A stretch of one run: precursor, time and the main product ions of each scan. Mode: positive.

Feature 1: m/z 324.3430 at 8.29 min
267.2679 | 303; 283.2195 | 231; 284.2911 | 999; 284.3063 | 294; 297.1830 | 234

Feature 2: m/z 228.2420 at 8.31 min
102.0911 | 999; 116.1123 | 850; 189.9328 | 757

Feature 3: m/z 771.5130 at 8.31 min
184.0742 | 999; 185.0783 | 74; 754.5380 | 47; 756.5547 | 420

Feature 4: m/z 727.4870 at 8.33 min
727.3741 | 8; 727.4589 | 999; 727.5455 | 6

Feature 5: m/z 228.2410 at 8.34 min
58.0664 | 437; 62.0593 | 649; 96.9975 | 491; 104.9299 | 508; 114.1051 | 473; 116.9581 | 482; 134.1299 | 561; 146.8948 | 744; 148.9044 | 473; 171.0342 | 508; 174.1239 | 622; 175.0973 | 631; 184.0943 | 579; 189.1125 | 473; 189.9341 | 920; 190.1082 | 999; 208.1567 | 508; 219.9971 | 473

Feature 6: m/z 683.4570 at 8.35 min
184.0735 | 999

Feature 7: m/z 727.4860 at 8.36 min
133.0859 | 999; 689.3413 | 950

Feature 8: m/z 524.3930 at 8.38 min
104.1078 | 594; 105.1106 | 38; 184.0739 | 999; 185.0752 | 64; 258.1057 | 26; 506.3599 | 269; 507.3645 | 64

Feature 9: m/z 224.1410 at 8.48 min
58.0647 | 39; 60.0818 | 27; 79.0545 | 57; 91.0542 | 44; 93.0700 | 292; 94.0755 | 22; 100.1159 | 32; 101.9461 | 22; 121.0653 | 226; 122.0677 | 39; 137.9616 | 33; 165.0556 | 999; 166.0587 | 80

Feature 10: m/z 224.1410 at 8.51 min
58.0644 | 38; 60.0810 | 31; 79.0547 | 34; 91.0516 | 25; 93.0700 | 276; 100.1075 | 21; 119.0477 | 21; 121.0650 | 316; 165.0554 | 999; 166.0589 | 121; 168.0597 | 23

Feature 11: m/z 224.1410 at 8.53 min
60.0804 | 25; 79.0542 | 72; 79.0603 | 23; 91.0525 | 45; 93.0706 | 284; 94.0748 | 42; 99.9684 | 21; 100.1118 | 37; 101.9473 | 25; 119.0394 | 31; 119.0484 | 26; 121.0647 | 331; 122.0678 | 24; 165.0551 | 999; 166.0599 | 90; 167.0672 | 25; 207.0346 | 22

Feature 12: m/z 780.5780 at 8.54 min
184.0739 | 999; 185.0768 | 77; 186.0798 | 25

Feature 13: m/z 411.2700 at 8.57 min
371.1628 | 999; 372.1651 | 175; 373.1522 | 33

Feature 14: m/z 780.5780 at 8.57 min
184.0741 | 999; 185.0775 | 81

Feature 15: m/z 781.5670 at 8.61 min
184.0744 | 999; 185.0766 | 51

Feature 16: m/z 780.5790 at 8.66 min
184.0744 | 999; 185.0771 | 54

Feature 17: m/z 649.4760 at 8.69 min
184.0728 | 999

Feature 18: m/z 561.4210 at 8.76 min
67.0539 | 120; 111.0510 | 127; 262.2249 | 121; 310.3073 | 148; 319.3033 | 117; 327.3093 | 136; 327.3315 | 133; 399.1442 | 138; 401.1358 | 328; 481.0869 | 999; 482.0887 | 368; 483.0761 | 200; 483.0930 | 181; 518.3174 | 161; 524.3120 | 160; 543.3911 | 145

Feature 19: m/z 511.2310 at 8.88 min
125.0362 | 220; 125.1358 | 149; 129.0541 | 156; 133.0861 | 261; 149.1332 | 162; 224.1423 | 235; 339.2921 | 559; 351.1229 | 197; 371.1591 | 999; 371.1778 | 385; 372.1698 | 238; 386.2933 | 184; 428.1410 | 194; 469.3275 | 245; 471.3742 | 160; 472.3398 | 154; 473.2982 | 176; 495.3888 | 152

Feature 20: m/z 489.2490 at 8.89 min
105.0706 | 999; 106.0740 | 70; 111.0459 | 48; 119.0490 | 199; 121.0637 | 39; 133.0865 | 76; 142.9504 | 41; 229.0854 | 29; 365.1470 | 97; 366.1494 | 24; 369.1134 | 42; 369.1618 | 30; 371.1625 | 127; 372.1683 | 48; 410.1285 | 47; 419.2651 | 26; 473.1085 | 47; 489.2442 | 54

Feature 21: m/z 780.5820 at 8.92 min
184.0737 | 999; 185.0765 | 62

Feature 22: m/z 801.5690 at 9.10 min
146.9819 | 34; 184.0728 | 999; 185.0752 | 81; 185.0854 | 29; 617.4677 | 47; 619.4711 | 136; 620.4739 | 39; 654.4139 | 37; 741.4482 | 40; 742.4393 | 33; 743.4590 | 310; 744.4693 | 75; 782.5684 | 342; 783.5694 | 240; 784.5848 | 867; 785.5854 | 393; 786.5595 | 30; 786.5919 | 111

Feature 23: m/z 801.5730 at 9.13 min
146.9790 | 22; 184.0740 | 999; 185.0773 | 71; 491.3708 | 31; 619.4623 | 144; 619.4898 | 28; 620.4680 | 74; 742.4516 | 22; 743.4625 | 349; 744.4669 | 88; 745.4770 | 22; 782.5659 | 339; 783.5647 | 252; 783.6057 | 47; 784.5153 | 37; 784.5823 | 875; 785.5848 | 403; 786.5810 | 68

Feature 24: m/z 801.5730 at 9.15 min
146.9837 | 32; 184.0738 | 999; 185.0743 | 66; 491.3705 | 53; 619.4734 | 113; 620.4781 | 34; 740.5930 | 32; 741.4345 | 39; 741.4656 | 24; 742.4413 | 22; 743.4533 | 249; 744.4749 | 127; 782.5696 | 251; 783.5660 | 205; 783.6113 | 42; 784.5818 | 825; 785.5858 | 399; 786.5965 | 75

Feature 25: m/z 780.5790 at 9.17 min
184.0737 | 999; 185.0761 | 62

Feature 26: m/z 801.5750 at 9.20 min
146.9837 | 37; 184.0739 | 999; 185.0791 | 31; 400.4306 | 24; 613.4806 | 23; 617.4525 | 23; 619.4749 | 112; 620.4708 | 34; 741.4446 | 28; 742.4454 | 24; 743.4617 | 233; 744.4406 | 23; 744.4720 | 82; 782.5736 | 313; 783.5662 | 220; 784.5840 | 774; 785.5900 | 331; 786.5781 | 77

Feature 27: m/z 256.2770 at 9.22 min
67.0545 | 271; 69.0695 | 543; 71.0867 | 345; 74.0619 | 330; 85.1013 | 550; 88.0759 | 999; 102.0807 | 253; 102.0904 | 329; 116.1072 | 237; 124.1255 | 218; 166.0961 | 290; 175.1453 | 439; 204.1397 | 280; 240.2626 | 424; 241.2767 | 286

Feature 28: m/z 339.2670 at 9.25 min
83.0856 | 136; 85.0993 | 149; 95.0870 | 404; 97.1023 | 314; 121.0995 | 122; 137.1317 | 173; 138.0944 | 249; 149.1337 | 116; 240.2313 | 999; 256.2548 | 168; 256.2711 | 149; 257.2706 | 119; 296.2926 | 225; 296.3336 | 165; 298.3053 | 190; 301.0768 | 636; 303.3036 | 154; 325.2473 | 100

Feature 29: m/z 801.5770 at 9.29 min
146.9807 | 37; 184.0731 | 999; 185.0797 | 70; 491.3693 | 63; 619.4672 | 103; 620.4717 | 48; 661.5073 | 74; 741.4422 | 37; 742.4436 | 29; 743.4154 | 28; 743.4653 | 253; 744.4697 | 133; 782.5665 | 270; 783.5710 | 241; 784.5829 | 701; 785.5882 | 359; 786.5662 | 30; 786.5969 | 71

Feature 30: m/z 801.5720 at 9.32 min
146.9833 | 41; 184.0739 | 999; 185.0778 | 48; 491.3766 | 31; 492.3748 | 35; 597.4865 | 36; 619.4741 | 172; 620.4675 | 71; 742.4516 | 38; 743.4598 | 333; 744.4530 | 88; 744.4803 | 73; 745.4691 | 48; 782.5629 | 280; 783.5737 | 359; 784.5829 | 776; 785.5861 | 388; 786.5853 | 77

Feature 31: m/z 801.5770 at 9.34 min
184.0736 | 999; 185.0750 | 74; 385.1788 | 39; 413.2714 | 24; 519.2862 | 28; 619.4623 | 94; 619.4872 | 34; 620.4819 | 49; 661.4958 | 36; 741.4367 | 31; 743.4617 | 271; 744.4696 | 121; 745.4497 | 37; 782.5669 | 235; 783.5666 | 304; 784.5838 | 755; 785.5887 | 311; 786.5864 | 69

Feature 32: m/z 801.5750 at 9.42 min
118.0881 | 109; 184.0740 | 999; 185.0751 | 85; 385.1746 | 127; 619.4644 | 95; 620.4627 | 42; 661.4899 | 42; 743.4573 | 485; 744.4488 | 67; 744.4745 | 120; 745.4791 | 42; 782.5654 | 316; 783.5694 | 330; 784.5839 | 821; 784.6441 | 44; 785.5903 | 442; 786.5757 | 69; 786.6093 | 43

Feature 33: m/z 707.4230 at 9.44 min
706.5098 | 11; 707.3147 | 8; 707.3976 | 999; 707.4836 | 41

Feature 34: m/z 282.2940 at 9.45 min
69.0702 | 341; 71.0850 | 190; 81.0703 | 318; 83.0860 | 343; 95.0864 | 250; 97.0634 | 321; 97.1019 | 560; 107.0885 | 273; 109.1026 | 283; 111.1160 | 377; 114.0920 | 332; 123.1159 | 282; 128.1084 | 255; 135.1174 | 255; 149.1338 | 254; 247.2405 | 971; 265.2512 | 999; 266.2547 | 207

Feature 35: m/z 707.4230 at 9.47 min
706.5152 | 24; 707.3970 | 999; 707.4842 | 56; 707.5278 | 15

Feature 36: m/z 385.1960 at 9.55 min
95.0852 | 324; 105.0690 | 602; 109.1017 | 267; 135.1180 | 361; 149.0302 | 414; 235.1088 | 389; 247.2462 | 431; 324.3260 | 999; 343.1319 | 404; 345.2901 | 233; 347.2461 | 342

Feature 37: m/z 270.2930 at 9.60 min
57.0711 | 36; 71.0861 | 135; 158.1549 | 999; 159.1597 | 87; 228.2313 | 42

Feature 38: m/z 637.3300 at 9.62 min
133.0848 | 38; 177.1130 | 32; 283.2650 | 44; 311.2914 | 71; 393.0883 | 25; 470.1524 | 44; 525.1735 | 48; 525.1970 | 46; 526.1874 | 38; 581.2423 | 999; 582.2453 | 300; 583.2491 | 68; 618.5878 | 29; 619.2560 | 29; 623.5144 | 29

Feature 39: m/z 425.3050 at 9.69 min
301.1393 | 72; 315.1195 | 59; 343.1316 | 51; 365.1928 | 197; 385.1790 | 999; 386.1819 | 244; 387.1781 | 78

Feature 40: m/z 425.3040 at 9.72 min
275.2046 | 22; 281.1386 | 57; 301.1425 | 88; 315.1204 | 63; 343.1317 | 49; 344.1424 | 22; 365.1938 | 265; 366.1974 | 74; 385.1795 | 999; 386.1821 | 270; 387.1754 | 73; 387.1953 | 26

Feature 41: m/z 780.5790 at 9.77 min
184.0740 | 999; 185.0770 | 63

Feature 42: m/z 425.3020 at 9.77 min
281.1348 | 44; 301.1413 | 46; 315.1205 | 42; 343.1288 | 49; 365.1926 | 218; 366.1987 | 30; 385.1781 | 999; 386.1832 | 227; 387.1775 | 71

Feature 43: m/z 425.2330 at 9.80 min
137.0598 | 39; 301.1396 | 33; 315.1189 | 22; 343.1323 | 50; 365.1935 | 189; 366.1990 | 34; 383.2383 | 104; 384.2413 | 30; 385.1775 | 999; 385.2368 | 45; 386.1796 | 217; 387.1750 | 60

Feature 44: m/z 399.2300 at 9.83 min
57.0693 | 263; 156.1393 | 999; 199.0721 | 867; 243.0738 | 630; 244.0794 | 254; 283.2614 | 523; 296.2952 | 472; 299.1620 | 289; 300.1433 | 428; 311.2932 | 339; 357.1481 | 371

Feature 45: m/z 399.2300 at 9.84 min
57.0690 | 290; 156.1392 | 999; 199.0721 | 480; 243.0714 | 467; 283.2621 | 363; 296.2957 | 320; 299.1615 | 235; 300.1454 | 381; 357.1525 | 305

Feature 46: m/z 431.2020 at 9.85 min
71.0863 | 134; 85.1021 | 135; 149.0219 | 133; 156.1387 | 431; 179.1284 | 129; 210.0910 | 333; 211.1008 | 161; 243.0715 | 999; 244.0797 | 774; 311.2950 | 211; 321.1435 | 144; 332.1158 | 175; 355.2798 | 180; 367.2374 | 853; 393.2963 | 120

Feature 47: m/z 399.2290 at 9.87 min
57.0701 | 245; 101.0963 | 230; 129.0174 | 200; 156.1378 | 594; 171.1363 | 218; 185.0825 | 422; 199.0724 | 999; 243.0752 | 444; 283.2611 | 681; 296.2956 | 735; 299.1610 | 675; 300.1410 | 237; 311.2945 | 572; 357.1455 | 700; 358.1496 | 359

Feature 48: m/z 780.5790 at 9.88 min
184.0741 | 999; 185.0770 | 70

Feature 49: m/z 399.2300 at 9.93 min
57.0683 | 237; 101.0981 | 345; 156.1405 | 306; 171.1390 | 174; 185.0788 | 150; 199.0745 | 812; 243.0727 | 172; 283.2654 | 919; 296.2943 | 476; 297.2927 | 119; 299.1611 | 328; 300.1603 | 144; 311.2952 | 404; 357.1485 | 999; 358.1531 | 388; 359.1474 | 219; 359.2199 | 219; 361.2511 | 114

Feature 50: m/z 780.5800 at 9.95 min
184.0741 | 999; 185.0758 | 63

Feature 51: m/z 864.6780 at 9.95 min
639.4946 | 999; 780.5577 | 455; 781.5378 | 485; 782.5657 | 564

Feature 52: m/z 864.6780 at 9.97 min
639.4935 | 999; 780.5514 | 779; 782.5687 | 783

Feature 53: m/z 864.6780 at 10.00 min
639.4947 | 999; 780.5500 | 843; 782.5684 | 728

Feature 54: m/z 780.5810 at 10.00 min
184.0740 | 999; 185.0778 | 63

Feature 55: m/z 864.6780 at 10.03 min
639.4913 | 999

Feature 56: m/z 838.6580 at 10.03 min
579.2820 | 75; 601.2639 | 38; 613.4806 | 607; 614.4839 | 252; 615.4927 | 171; 644.6000 | 68; 660.5875 | 40; 662.6069 | 582; 678.6085 | 60; 680.6182 | 999

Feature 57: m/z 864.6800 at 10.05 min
639.4893 | 999; 780.5594 | 880

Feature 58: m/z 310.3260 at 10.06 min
83.0845 | 29; 158.1561 | 30; 164.9310 | 51; 228.2323 | 999; 229.2352 | 147; 268.2655 | 33; 270.2796 | 131; 271.2828 | 35

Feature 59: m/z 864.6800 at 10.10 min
367.2845 | 999; 639.4927 | 617; 779.5488 | 684; 780.5557 | 674

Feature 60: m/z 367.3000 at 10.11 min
366.2932 | 6; 366.3739 | 24; 367.2823 | 999; 367.3376 | 32; 367.3772 | 9

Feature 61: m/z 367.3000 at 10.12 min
268.2627 | 596; 284.2954 | 999; 324.3268 | 927

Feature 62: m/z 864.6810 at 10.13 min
639.4911 | 999

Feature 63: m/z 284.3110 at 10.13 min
88.0765 | 999; 102.0909 | 900

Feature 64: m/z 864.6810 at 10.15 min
639.4960 | 999

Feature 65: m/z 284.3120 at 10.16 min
88.0758 | 999; 240.2318 | 754

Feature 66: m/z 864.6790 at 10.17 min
639.4980 | 999

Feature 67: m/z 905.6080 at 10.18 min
567.2606 | 159; 626.2713 | 273; 627.2800 | 999; 628.2825 | 387; 821.5988 | 183; 886.5511 | 87

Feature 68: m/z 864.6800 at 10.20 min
863.4861 | 27; 863.6643 | 6; 864.4926 | 28; 864.6531 | 999; 864.7383 | 12; 864.7980 | 5

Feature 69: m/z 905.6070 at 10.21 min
567.2553 | 95; 626.2719 | 276; 627.2773 | 999; 628.2862 | 434; 629.2848 | 128; 821.5978 | 216

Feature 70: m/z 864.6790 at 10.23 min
639.4957 | 999

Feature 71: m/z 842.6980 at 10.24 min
184.0734 | 21; 280.2625 | 51; 424.3770 | 29; 615.4911 | 42; 644.5939 | 87; 645.6004 | 46; 662.6066 | 636; 663.6097 | 306; 664.6127 | 76; 680.6173 | 999; 681.6213 | 482; 682.6254 | 109

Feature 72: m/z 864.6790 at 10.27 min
639.4961 | 999

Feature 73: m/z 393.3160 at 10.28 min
97.1020 | 455; 107.0853 | 429; 109.1005 | 921; 139.9131 | 420; 147.1196 | 403; 149.1318 | 495; 172.1172 | 999; 173.1254 | 426; 177.1610 | 354; 268.3096 | 449; 351.3059 | 476; 354.3703 | 550; 355.3045 | 562; 377.3461 | 411

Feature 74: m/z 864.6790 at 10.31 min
639.4982 | 999; 782.5643 | 487

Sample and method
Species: Camellia sinensis
Study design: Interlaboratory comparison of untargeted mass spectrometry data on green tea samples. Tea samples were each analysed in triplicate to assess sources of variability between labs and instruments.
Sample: material: green tea
Study: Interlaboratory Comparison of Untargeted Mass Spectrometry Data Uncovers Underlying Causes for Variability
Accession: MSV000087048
